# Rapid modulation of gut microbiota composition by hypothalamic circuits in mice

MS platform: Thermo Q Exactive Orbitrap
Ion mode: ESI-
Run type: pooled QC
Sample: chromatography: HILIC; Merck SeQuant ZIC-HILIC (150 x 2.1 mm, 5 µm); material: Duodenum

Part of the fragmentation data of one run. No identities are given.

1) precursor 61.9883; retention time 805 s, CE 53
high: m/z 61.9884

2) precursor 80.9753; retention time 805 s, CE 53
high: m/z 51.1914	53.9892

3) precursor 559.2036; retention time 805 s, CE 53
high: m/z 78.9594
low: m/z 91.9913	96.9703	152.9969	168.0440	242.0804	302.1015

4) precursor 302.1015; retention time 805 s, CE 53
high: m/z 78.9594	80.9637
mid: m/z 244.0848
low: m/z 64.0593	64.0628	170.0493	199.0574

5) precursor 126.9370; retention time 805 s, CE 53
high: m/z 82.9467	91.9908
mid: m/z 76.0443	113.0861	116.8501

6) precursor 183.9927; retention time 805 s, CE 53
high: m/z 68.9958	69.9993
mid: m/z 82.0818	91.9925	113.9905	156.1193
low: m/z 58.0510

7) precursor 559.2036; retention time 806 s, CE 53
high: m/z 78.9594
low: m/z 91.9912	96.9704	126.0248	168.0448	208.9241	242.0793	303.1057	307.9043	430.2778

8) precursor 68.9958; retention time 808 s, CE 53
high: m/z 59.7198	60.3385	62.9732

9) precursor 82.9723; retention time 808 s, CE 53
high: m/z 51.1919	53.8635	56.6650	65.5543	70.4038	71.6076	72.5198	76.5387

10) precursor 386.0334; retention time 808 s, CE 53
high: m/z 80.9659	91.9879	91.9944	128.0364	386.0328
mid: m/z 58.0296	93.8557	143.0477	278.9989	369.7585

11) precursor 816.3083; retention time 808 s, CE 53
high: m/z 78.9595
low: m/z 96.9706	168.0442	242.0809	302.1005	816.2983

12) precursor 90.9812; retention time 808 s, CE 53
high: m/z 53.3663	59.7894	60.2056	60.5517	61.9809	67.9328	69.8128

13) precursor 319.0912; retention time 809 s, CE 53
high: m/z 61.9883
low: m/z 60.6657	67.6452	74.5108	110.6452	148.1617	163.4726	179.8662	181.3811	263.3571

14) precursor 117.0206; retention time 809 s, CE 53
high: m/z 73.0297
mid: m/z 54.1183	59.3250	72.1130	75.1618	82.4872	92.0976

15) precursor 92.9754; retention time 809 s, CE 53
high: m/z 57.3813	62.8809	76.7206	77.6496	88.9911

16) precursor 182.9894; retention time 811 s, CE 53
high: m/z 68.9959
mid: m/z 112.9871

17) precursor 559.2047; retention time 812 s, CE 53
high: m/z 78.9594
low: m/z 74.9731	168.0443	242.0809	303.1031

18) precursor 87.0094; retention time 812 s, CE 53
high: m/z 52.8173	87.0096

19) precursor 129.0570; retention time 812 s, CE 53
high: m/z 68.0498	84.9441	91.9900	118.0367

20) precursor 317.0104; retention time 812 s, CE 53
high: m/z 71.0140	102.9979	115.0052	133.0161	142.1622

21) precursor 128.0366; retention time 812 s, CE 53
high: m/z 50.9953	51.8679	55.6552	58.9044	59.7532	81.5470

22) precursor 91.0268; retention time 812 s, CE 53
high: m/z 59.5651	59.8126	62.9162	65.6703

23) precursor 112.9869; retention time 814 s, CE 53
high: m/z 68.9958
low: m/z 112.9870

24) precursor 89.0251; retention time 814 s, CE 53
high: m/z 89.0251
low: m/z 59.9588	71.0141	87.0094

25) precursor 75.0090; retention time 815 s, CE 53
high: m/z 75.0090
low: m/z 57.6605

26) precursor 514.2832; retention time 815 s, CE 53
high: m/z 79.9578	514.2856
mid: m/z 99.8914	161.0942	323.7964	427.0697	469.7309

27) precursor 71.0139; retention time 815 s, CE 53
high: m/z 71.0140
mid: m/z 53.0031

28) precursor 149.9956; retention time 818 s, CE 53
high: m/z 91.9917	97.8718	149.9957
mid: m/z 106.0061

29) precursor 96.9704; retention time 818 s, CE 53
high: m/z 78.9594
low: m/z 79.9578	91.9889	96.9705

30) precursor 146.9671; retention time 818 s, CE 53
high: m/z 61.9883
low: m/z 51.6552	56.2624	70.2500	82.8754	85.0486	85.5381	131.5787

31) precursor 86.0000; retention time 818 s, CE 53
high: m/z 86.0001
mid: m/z 51.4096	55.9431	69.5938

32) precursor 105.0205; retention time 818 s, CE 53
high: m/z 59.0138
mid: m/z 51.9235	58.0514	68.9591	73.0015	105.0206

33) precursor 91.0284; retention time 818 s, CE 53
high: m/z 56.9475	70.2529	78.5441

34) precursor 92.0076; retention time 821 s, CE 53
high: m/z 50.2848	51.6989	58.9868	62.8118	64.7513	65.1153	66.5058	86.4090

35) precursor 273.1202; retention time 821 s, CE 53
high: m/z 68.9961	73.0409	273.1225
mid: m/z 84.0471	89.0254	112.9875	127.0528	183.2261	210.0091	212.7713

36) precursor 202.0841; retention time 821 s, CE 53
high: m/z 50.0127	73.0413	91.9888	129.9550	140.0847

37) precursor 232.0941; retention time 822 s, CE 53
high: m/z 99.9268
mid: m/z 91.9926	115.9225	116.9298
low: m/z 75.9004	136.9857

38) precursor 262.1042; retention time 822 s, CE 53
high: m/z 59.0876	59.7166	59.8451	76.7168	86.6887	91.9918	121.0401	172.5098

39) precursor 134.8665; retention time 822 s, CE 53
high: m/z 65.0146	92.0263
mid: m/z 66.0098	89.0251	134.8668
low: m/z 68.0257	75.0092	106.0299	117.0094	133.0169

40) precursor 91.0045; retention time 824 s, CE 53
high: m/z 62.0493	69.2806	86.6852

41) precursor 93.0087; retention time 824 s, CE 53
high: m/z 65.0144	93.0100

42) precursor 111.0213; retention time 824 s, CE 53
high: m/z 111.0215
mid: m/z 78.9595
low: m/z 88.8768	91.9926

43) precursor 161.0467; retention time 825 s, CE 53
high: m/z 51.5833	66.2015	84.6762	84.7331	86.8654	90.4820	118.9936	144.6153

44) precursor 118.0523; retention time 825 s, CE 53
high: m/z 72.0093	74.0250
mid: m/z 118.0524
low: m/z 66.9180	67.9227

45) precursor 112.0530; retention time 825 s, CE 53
high: m/z 112.0531
low: m/z 68.9959	90.9926	101.8579

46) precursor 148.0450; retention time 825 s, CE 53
high: m/z 52.9154	91.9902	105.8805	113.0686	137.1244	144.9812	148.0453

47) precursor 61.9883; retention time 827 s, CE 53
high: m/z 61.9883

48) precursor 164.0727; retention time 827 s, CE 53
high: m/z 72.0093	147.0466	164.0726
mid: m/z 91.9910

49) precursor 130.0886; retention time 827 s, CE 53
high: m/z 61.9883	88.0410	130.0887
low: m/z 91.9930

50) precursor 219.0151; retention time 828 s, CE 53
high: m/z 68.9959	71.0139	154.9486
mid: m/z 51.0247	53.9091	76.9707	91.9894	91.9943

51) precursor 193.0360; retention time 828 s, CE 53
high: m/z 91.9916	114.0065	137.9535	147.0312

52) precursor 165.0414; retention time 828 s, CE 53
high: m/z 78.9594
mid: m/z 71.0142
low: m/z 54.1760	58.5616

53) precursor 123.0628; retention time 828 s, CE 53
high: m/z 75.0135	77.0289	86.9896	91.9894	91.9951	123.0628

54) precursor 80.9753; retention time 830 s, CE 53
high: m/z 60.5379	61.4676

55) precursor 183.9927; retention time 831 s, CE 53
high: m/z 68.9958	69.9991
mid: m/z 91.9906	112.9868	113.9905

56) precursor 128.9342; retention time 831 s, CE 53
high: m/z 84.9437
mid: m/z 76.5678	91.3071	100.1992	112.7200	114.3123
low: m/z 54.0586	60.5723

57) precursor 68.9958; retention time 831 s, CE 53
high: m/z 52.2034	52.5330	64.3572

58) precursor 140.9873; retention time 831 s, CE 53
high: m/z 65.8919	90.0944	91.9885	91.9933

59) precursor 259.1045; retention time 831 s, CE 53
high: m/z 59.9142	84.0463	93.8936	231.8743

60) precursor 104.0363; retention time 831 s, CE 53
high: m/z 72.0093	74.0250	104.0365
mid: m/z 64.0865	91.9906

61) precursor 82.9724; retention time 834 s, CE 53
high: m/z 50.0237	50.5730	53.1010	80.2001

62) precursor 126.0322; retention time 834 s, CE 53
high: m/z 59.9946	91.9908	96.9448	126.0325

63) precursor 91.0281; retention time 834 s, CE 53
high: m/z 50.0328	61.7893	63.8983	66.7019	73.4833

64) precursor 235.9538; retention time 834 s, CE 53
high: m/z 61.9883
low: m/z 91.9904	121.1415	204.1366

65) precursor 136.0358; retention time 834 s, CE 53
high: m/z 65.0145	66.0098	92.0262	93.0242	93.0297	136.0360
mid: m/z 54.9078	91.9897

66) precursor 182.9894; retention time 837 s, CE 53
high: m/z 68.9958
mid: m/z 112.9871

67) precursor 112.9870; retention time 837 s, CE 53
high: m/z 68.9959
low: m/z 112.9872

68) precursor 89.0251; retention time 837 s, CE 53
high: m/z 89.0251
low: m/z 53.4674	65.4200	71.0139	84.5063	86.6878	87.0092

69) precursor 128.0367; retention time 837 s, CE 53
high: m/z 128.0369
mid: m/z 59.6646	90.6446	95.8758

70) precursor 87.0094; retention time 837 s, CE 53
high: m/z 52.2703	55.5770	57.6749	61.9198	87.0095

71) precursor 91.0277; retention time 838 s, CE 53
high: m/z 80.2578	81.4399

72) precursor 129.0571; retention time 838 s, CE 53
high: m/z 84.9436
mid: m/z 58.8312	59.9862	63.7024	91.9899

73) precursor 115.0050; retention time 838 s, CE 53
high: m/z 60.0771	71.0137	84.1787	85.7223	91.9908

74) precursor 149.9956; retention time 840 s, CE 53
high: m/z 50.9596	93.7814	149.9960

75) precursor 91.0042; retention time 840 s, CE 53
high: m/z 54.1620	60.8914	61.2819	61.3502	62.1963

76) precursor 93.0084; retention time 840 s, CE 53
high: m/z 52.4000	56.8051	56.9120	64.6214	65.0146	79.8218	84.7800	91.0168

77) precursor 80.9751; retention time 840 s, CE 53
high: m/z 51.4298	55.9883	65.4773	68.3485

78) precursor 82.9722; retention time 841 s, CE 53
high: m/z 50.5027

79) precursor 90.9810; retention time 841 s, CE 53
high: m/z 51.1847	55.7933

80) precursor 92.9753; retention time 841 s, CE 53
high: m/z 52.3352	65.9986	80.2149	88.2675	88.2830

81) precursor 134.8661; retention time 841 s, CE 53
high: m/z 65.0145	92.0263
mid: m/z 66.0098	134.8668
low: m/z 68.0255	75.0091	89.0252	91.9903	106.0299	133.0167

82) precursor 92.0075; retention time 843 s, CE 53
high: m/z 51.8678	64.1934	67.3847	73.0413	84.6269

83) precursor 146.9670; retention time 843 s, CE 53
high: m/z 61.9883

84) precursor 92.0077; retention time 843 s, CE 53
high: m/z 60.0687	78.0435

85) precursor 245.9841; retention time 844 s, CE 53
high: m/z 61.9884
low: m/z 69.2985	73.8980	86.1478	95.5014	99.2107	168.9981	211.5337

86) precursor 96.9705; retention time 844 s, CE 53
high: m/z 78.9595
low: m/z 54.0635	65.0616	79.9579	91.9926	96.9704

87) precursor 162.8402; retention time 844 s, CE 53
high: m/z 162.8406
mid: m/z 50.0422	61.9885	67.0214	91.9901

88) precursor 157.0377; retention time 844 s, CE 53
high: m/z 69.9698	78.9594	94.0164	97.0053	112.8532

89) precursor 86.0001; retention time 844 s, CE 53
high: m/z 86.0000
mid: m/z 51.4534	58.1923	65.9956	78.4153	80.9602

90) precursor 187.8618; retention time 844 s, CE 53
high: m/z 61.9884	141.8698	159.8803
mid: m/z 67.9397	78.9956	91.9927	99.9272	123.8450

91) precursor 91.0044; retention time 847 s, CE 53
high: m/z 55.6075	57.2787	64.5697	68.0476	87.6509

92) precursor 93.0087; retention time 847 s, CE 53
high: m/z 63.3316	65.0147	83.6988	93.0104

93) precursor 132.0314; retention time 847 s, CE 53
high: m/z 88.0410	91.9897	115.0055	132.0313

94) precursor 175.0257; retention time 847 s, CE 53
high: m/z 59.0137	78.9597	87.0096	156.9450
mid: m/z 71.1015

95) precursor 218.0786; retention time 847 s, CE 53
high: m/z 50.9828	55.0652	61.9882	73.0410	128.8892	154.0375

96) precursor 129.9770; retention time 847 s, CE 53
high: m/z 61.9883	88.0411
low: m/z 80.9248	107.9073

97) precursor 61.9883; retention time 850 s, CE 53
high: m/z 61.9884

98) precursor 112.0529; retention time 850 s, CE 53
high: m/z 112.0531
low: m/z 58.0296	68.9959	80.7905	86.7587

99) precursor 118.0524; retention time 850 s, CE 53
high: m/z 72.0093	74.0250	118.0522
mid: m/z 76.0945	91.9914

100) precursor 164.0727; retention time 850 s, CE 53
high: m/z 147.0465	164.0725
mid: m/z 50.6491	64.5774	96.8559

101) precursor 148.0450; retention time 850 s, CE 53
high: m/z 78.3700	91.9888	91.9939	128.9067	142.4822	143.4701

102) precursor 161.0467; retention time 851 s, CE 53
high: m/z 73.0295	107.1331	113.9342

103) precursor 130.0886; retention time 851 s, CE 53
high: m/z 61.9883	88.0411
mid: m/z 91.9926	130.0887

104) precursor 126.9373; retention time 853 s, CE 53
high: m/z 82.9467
low: m/z 91.9926	109.5202

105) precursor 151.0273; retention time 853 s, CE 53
high: m/z 108.0217	151.0272
mid: m/z 65.9988	91.9920
low: m/z 73.9203	84.0618

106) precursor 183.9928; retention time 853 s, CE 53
high: m/z 68.9958	69.9991
mid: m/z 91.9905	112.9867	113.9907
low: m/z 121.1619	122.9268

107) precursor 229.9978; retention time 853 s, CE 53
high: m/z 68.9958
mid: m/z 69.9993	112.9874	113.9902
low: m/z 75.1046	95.9249	182.1807	182.9891	186.0577

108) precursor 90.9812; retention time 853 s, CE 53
high: m/z 61.3812	62.4329	64.0821	80.1688

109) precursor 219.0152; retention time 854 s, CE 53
high: m/z 68.9959	154.9491
mid: m/z 76.9703	91.9900	172.9595

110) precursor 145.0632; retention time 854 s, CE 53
high: m/z 62.1326	66.3753	80.8052	91.9905

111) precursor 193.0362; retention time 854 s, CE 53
high: m/z 52.4860	53.2702	54.5463	63.1884	69.5205	90.9345	91.9905	133.3225	135.0430

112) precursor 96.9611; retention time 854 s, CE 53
high: m/z 78.9595	96.9612
mid: m/z 79.9577
low: m/z 56.0822	66.0104	86.9520	91.9883

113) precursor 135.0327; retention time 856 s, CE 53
high: m/z 65.0146	92.0262	135.0326
mid: m/z 66.0098
low: m/z 64.0069	75.0089	89.0254	106.0295	133.0169	133.0871

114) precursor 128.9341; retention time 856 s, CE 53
high: m/z 84.9436
mid: m/z 53.2631
low: m/z 53.2658	57.4279	74.3794	85.8262

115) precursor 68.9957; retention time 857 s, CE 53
high: m/z 69.0097
mid: m/z 68.0479

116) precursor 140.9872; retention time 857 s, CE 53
high: m/z 60.1848	77.8610	87.1885

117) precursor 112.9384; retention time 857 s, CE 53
high: m/z 68.9958
low: m/z 79.9576	112.9390

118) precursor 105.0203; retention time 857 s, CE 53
high: m/z 59.0137
mid: m/z 105.0210
low: m/z 59.4057
